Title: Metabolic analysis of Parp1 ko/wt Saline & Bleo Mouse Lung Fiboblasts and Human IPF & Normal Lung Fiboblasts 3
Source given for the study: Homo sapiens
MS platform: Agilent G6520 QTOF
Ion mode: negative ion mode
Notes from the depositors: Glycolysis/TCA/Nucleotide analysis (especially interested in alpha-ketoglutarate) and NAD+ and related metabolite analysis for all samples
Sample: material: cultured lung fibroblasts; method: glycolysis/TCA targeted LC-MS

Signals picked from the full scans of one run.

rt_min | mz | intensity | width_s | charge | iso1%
21.89 | 115.073 | 6.0e2 | 7 | - | -
21.89 | 444.242 | 4.8e2 | 8 | - | -
21.91 | 192.958 | 5.6e2 | 26 | - | -
21.91 | 271.085 | 5.2e2 | 20 | - | -
21.93 | 171.135 | 8.8e2 | 23 | - | -
21.93 | 281.248 | 6.5e2 | 7 | - | -
21.94 | 364.890 | 9.6e2 | 15 | - | -
21.94 | 227.202 | 7.6e2 | 10 | - | -
21.94 | 470.254 | 6.7e2 | 15 | - | -
21.94 | 116.928 | 6.5e2 | 16 | - | -
21.94 | 313.907 | 4.9e2 | 13 | - | -
21.94 | 503.274 | 4.9e2 | 20 | - | -
21.96 | 294.990 | 6.7e2 | 54 | - | -
21.98 | 211.930 | 6.0e2 | 49 | - | -
21.99 | 581.955 | 9.5e2 | 18 | - | -
21.99 | 856.981 | 7.7e2 | 49 | - | -
21.99 | 272.881 | 7.6e2 | 17 | - | -
21.99 | 1007.990 | 6.4e2 | 13 | - | -
21.99 | 162.838 | 6.2e2 | 16 | - | -
21.99 | 195.031 | 5.8e2 | 18 | - | -
21.99 | 866.003 | 5.7e2 | 13 | - | -
21.99 | 214.914 | 5.2e2 | 10 | - | -
22.03 | 255.824 | 7.8e2 | 6 | - | -
22.03 | 208.073 | 6.5e2 | 6 | - | -
22.06 | 227.200 | 6.7e2 | 48 | - | -
22.06 | 129.091 | 5.8e2 | 31 | - | -
22.06 | 219.841 | 5.7e2 | 14 | - | -
22.08 | 426.022 | 9.2e2 | 16 | - | -
22.08 | 310.898 | 6.5e2 | 13 | - | -
22.09 | 248.043 | 7.1e2 | 9 | - | -
22.13 | 306.073 | 6.1e2 | 12 | - | -
22.14 | 272.880 | 7.3e2 | 4 | - | -
22.16 | 121.029 | 4.9e2 | 5 | - | -
22.19 | 263.054 | 7.5e2 | 24 | - | -
22.19 | 260.920 | 4.8e2 | 11 | - | -
22.21 | 257.924 | 9.6e2 | 44 | - | -
22.21 | 1007.995 | 5.8e2 | 45 | - | -
22.22 | 996.283 | 8.5e2 | 6 | - | -
22.22 | 257.921 | 6.5e2 | 19 | - | -
22.22 | 195.812 | 6.2e2 | 11 | - | -
22.22 | 306.078 | 5.6e2 | 11 | - | -
22.24 | 259.919 | 8.0e2 | 50 | - | -
22.24 | 372.970 | 6.4e2 | 33 | - | -
22.24 | 489.278 | 6.3e2 | 59 | - | -
22.24 | 241.216 | 6.3e2 | 20 | - | -
22.24 | 909.048 | 5.5e2 | 12 | - | -
22.24 | 339.025 | 5.1e2 | 13 | - | -
22.24 | 121.034 | 5.1e2 | 13 | - | -
22.24 | 130.087 | 4.9e2 | 18 | - | -
22.26 | 272.883 | 7.9e2 | 9 | - | -
22.26 | 209.065 | 5.9e2 | 23 | - | -
22.26 | 270.941 | 4.9e2 | 6 | - | -
22.27 | 310.902 | 9.9e2 | 39 | - | -
22.27 | 211.933 | 6.3e2 | 4 | - | -
22.27 | 276.929 | 5.9e2 | 16 | - | -
22.29 | 487.287 | 1.1e3 | 12 | - | -
22.29 | 276.934 | 6.5e2 | 8 | - | -
22.29 | 396.866 | 5.2e2 | 21 | - | -
22.31 | 274.053 | 5.4e2 | 25 | - | -
22.34 | 311.905 | 8.0e2 | 12 | - | -
22.34 | 332.916 | 6.9e2 | 9 | - | -
22.34 | 1080.002 | 6.1e2 | 8 | - | -
22.36 | 260.916 | 6.6e2 | 28 | - | -
22.36 | 287.907 | 5.8e2 | 13 | - | -
22.37 | 255.821 | 9.1e2 | 22 | - | -
22.37 | 270.934 | 4.8e2 | 8 | - | -
22.37 | 214.915 | 4.8e2 | 7 | - | -
22.37 | 196.901 | 4.8e2 | 23 | - | -
22.39 | 263.055 | 6.4e2 | 10 | - | -
22.39 | 195.034 | 6.2e2 | 12 | - | -
22.39 | 882.021 | 5.2e2 | 8 | - | -
22.41 | 755.982 | 9.9e2 | 75 | - | -
22.41 | 1080.012 | 6.6e2 | 65 | - | -
22.41 | 197.808 | 5.0e2 | 9 | - | -
22.42 | 177.036 | 5.6e2 | 15 | - | -
22.42 | 978.973 | 5.1e2 | 26 | - | -
22.42 | 313.905 | 4.9e2 | 6 | - | -
22.44 | 332.911 | 7.7e2 | 7 | - | -
22.44 | 195.029 | 6.2e2 | 13 | - | -
22.44 | 177.042 | 5.3e2 | 7 | - | -
22.44 | 212.927 | 5.3e2 | 22 | - | -
22.46 | 208.071 | 8.9e2 | 30 | - | -
22.46 | 219.844 | 5.7e2 | 26 | - | -
22.47 | 171.102 | 8.8e2 | 47 | - | -
22.47 | 143.106 | 8.1e2 | 46 | - | -
22.49 | 115.075 | 8.8e2 | 45 | - | -
22.49 | 241.217 | 7.2e2 | 30 | - | -
22.49 | 1010.021 | 5.7e2 | 19 | - | -
22.49 | 211.930 | 5.1e2 | 12 | - | -
22.51 | 272.881 | 8.8e2 | 20 | - | -
22.51 | 192.955 | 7.2e2 | 23 | - | -
22.51 | 488.281 | 6.0e2 | 16 | - | -
22.51 | 129.091 | 5.6e2 | 32 | - | -
22.52 | 882.030 | 6.0e2 | 12 | - | -
22.52 | 305.023 | 5.7e2 | 33 | - | -
22.52 | 135.894 | 5.5e2 | 50 | - | -
22.52 | 503.276 | 5.2e2 | 23 | - | -
22.54 | 259.921 | 6.1e2 | 15 | - | -
22.56 | 143.108 | 7.5e2 | 6 | - | -
22.56 | 197.805 | 5.6e2 | 9 | - | -
22.57 | 272.886 | 7.9e2 | 18 | - | -
22.57 | 186.972 | 6.6e2 | 35 | - | -
22.59 | 364.886 | 9.4e2 | 29 | - | -
22.59 | 121.034 | 6.2e2 | 10 | - | -
22.62 | 156.944 | 8.5e2 | 19 | - | -
22.62 | 255.822 | 7.5e2 | 35 | - | -
22.62 | 310.898 | 7.4e2 | 18 | - | -
22.62 | 263.051 | 6.6e2 | 13 | - | -
22.64 | 227.198 | 6.3e2 | 20 | - | -
22.64 | 116.071 | 4.9e2 | 8 | - | -
22.66 | 177.037 | 6.8e2 | 14 | - | -
22.67 | 331.917 | 6.4e2 | 61 | - | -
22.67 | 235.179 | 5.1e2 | 15 | - | -
22.69 | 208.069 | 8.2e2 | 10 | - | -
22.69 | 299.004 | 5.9e2 | 24 | - | -
22.69 | 311.907 | 5.7e2 | 13 | - | -
22.69 | 503.275 | 5.6e2 | 30 | - | -
22.69 | 329.920 | 5.5e2 | 8 | - | -
22.71 | 487.284 | 1.0e3 | 66 | - | -
22.72 | 909.058 | 5.2e2 | 14 | - | -
22.72 | 274.047 | 5.0e2 | 14 | - | -
22.74 | 197.806 | 8.1e2 | 24 | - | -
22.74 | 306.075 | 5.8e2 | 25 | - | -
22.75 | 982.319 | 6.9e2 | 9 | - | -
22.75 | 195.810 | 5.4e2 | 23 | - | -
22.77 | 314.905 | 9.4e2 | 72 | - | -
22.77 | 978.979 | 5.5e2 | 40 | - | -
22.77 | 940.000 | 4.8e2 | 13 | - | -
22.79 | 171.138 | 7.1e2 | 15 | - | -
22.79 | 856.975 | 7.0e2 | 22 | - | -
22.79 | 996.278 | 6.9e2 | 10 | - | -
22.79 | 223.020 | 5.6e2 | 7 | - | -
22.80 | 235.176 | 5.8e2 | 9 | - | -
22.80 | 214.915 | 5.1e2 | 15 | - | -
22.82 | 257.815 | 7.9e2 | 14 | - | -
22.82 | 325.012 | 6.3e2 | 10 | - | -
22.85 | 276.934 | 4.9e2 | 11 | - | -
22.87 | 195.808 | 5.7e2 | 27 | - | -
22.89 | 505.985 | 5.8e2 | 4 | - | -
22.90 | 248.042 | 9.0e2 | 43 | - | -
22.90 | 364.888 | 8.4e2 | 29 | - | -
22.90 | 287.909 | 7.0e2 | 31 | - | -
22.92 | 156.946 | 9.0e2 | 18 | - | -
22.92 | 177.040 | 4.8e2 | 7 | - | -
22.94 | 285.049 | 7.1e2 | 9 | - | -
22.94 | 212.930 | 5.2e2 | 63 | - | -
22.95 | 176.042 | 1.0e3 | 10 | - | -
22.95 | 219.843 | 5.7e2 | 23 | - | -
22.97 | 257.819 | 7.7e2 | 21 | - | -
22.97 | 116.968 | 6.3e2 | 10 | - | -
22.97 | 227.201 | 5.0e2 | 9 | - | -
22.99 | 121.027 | 7.7e2 | 12 | - | -
22.99 | 442.010 | 6.7e2 | 5 | - | -
23.00 | 311.905 | 6.7e2 | 11 | - | -
23.02 | 160.841 | 5.6e2 | 31 | - | -
23.04 | 276.930 | 6.8e2 | 21 | - | -
23.04 | 214.910 | 4.9e2 | 9 | - | -
23.05 | 171.135 | 8.6e2 | 13 | - | -
23.07 | 195.906 | 5.6e2 | 10 | - | -
23.07 | 116.928 | 5.5e2 | 58 | - | -
23.09 | 968.006 | 9.7e2 | 20 | - | -
23.09 | 259.919 | 7.1e2 | 17 | - | -
23.09 | 866.011 | 5.1e2 | 12 | - | -
23.10 | 116.972 | 8.7e2 | 45 | - | -
23.10 | 195.902 | 8.0e2 | 31 | - | -
23.10 | 299.004 | 7.8e2 | 75 | - | -
23.10 | 1010.022 | 7.4e2 | 40 | - | -
23.10 | 257.924 | 7.4e2 | 45 | - | -
23.10 | 1008.005 | 6.7e2 | 15 | - | -
23.10 | 939.993 | 5.5e2 | 9 | - | -
23.10 | 271.087 | 4.9e2 | 13 | - | -
23.12 | 325.018 | 6.5e2 | 20 | - | -
23.14 | 209.068 | 6.7e2 | 11 | - | -
23.14 | 287.912 | 6.5e2 | 8 | - | -
23.14 | 396.862 | 5.1e2 | 17 | - | -
23.15 | 177.039 | 6.3e2 | 7 | - | -
23.15 | 186.973 | 5.4e2 | 14 | - | -
23.15 | 112.984 | 5.4e2 | 24 | - | -
23.17 | 196.900 | 7.0e2 | 16 | - | -
23.19 | 227.200 | 7.5e2 | 53 | - | -
23.22 | 306.074 | 7.4e2 | 35 | - | -
23.22 | 160.843 | 7.3e2 | 13 | - | -
23.22 | 263.053 | 7.2e2 | 33 | - | -
23.24 | 260.917 | 5.6e2 | 15 | - | -
23.24 | 366.882 | 5.6e2 | 9 | - | -
23.24 | 173.078 | 5.4e2 | 54 | - | -
23.25 | 171.101 | 7.9e2 | 14 | - | -
23.29 | 129.088 | 5.0e2 | 11 | - | -
23.30 | 305.019 | 5.8e2 | 23 | - | -
23.30 | 1079.997 | 5.0e2 | 11 | - | -
23.35 | 581.954 | 6.0e2 | 55 | - | -
23.37 | 263.054 | 6.1e2 | 8 | - | -
23.37 | 177.040 | 5.7e2 | 14 | - | -
23.37 | 214.914 | 5.6e2 | 11 | - | -
23.38 | 248.044 | 8.2e2 | 20 | - | -
23.42 | 143.108 | 6.1e2 | 8 | - | -
23.42 | 276.933 | 5.5e2 | 22 | - | -
23.42 | 211.931 | 5.2e2 | 58 | - | -
23.43 | 332.915 | 9.8e2 | 96 | - | -
23.43 | 325.013 | 7.0e2 | 17 | - | -
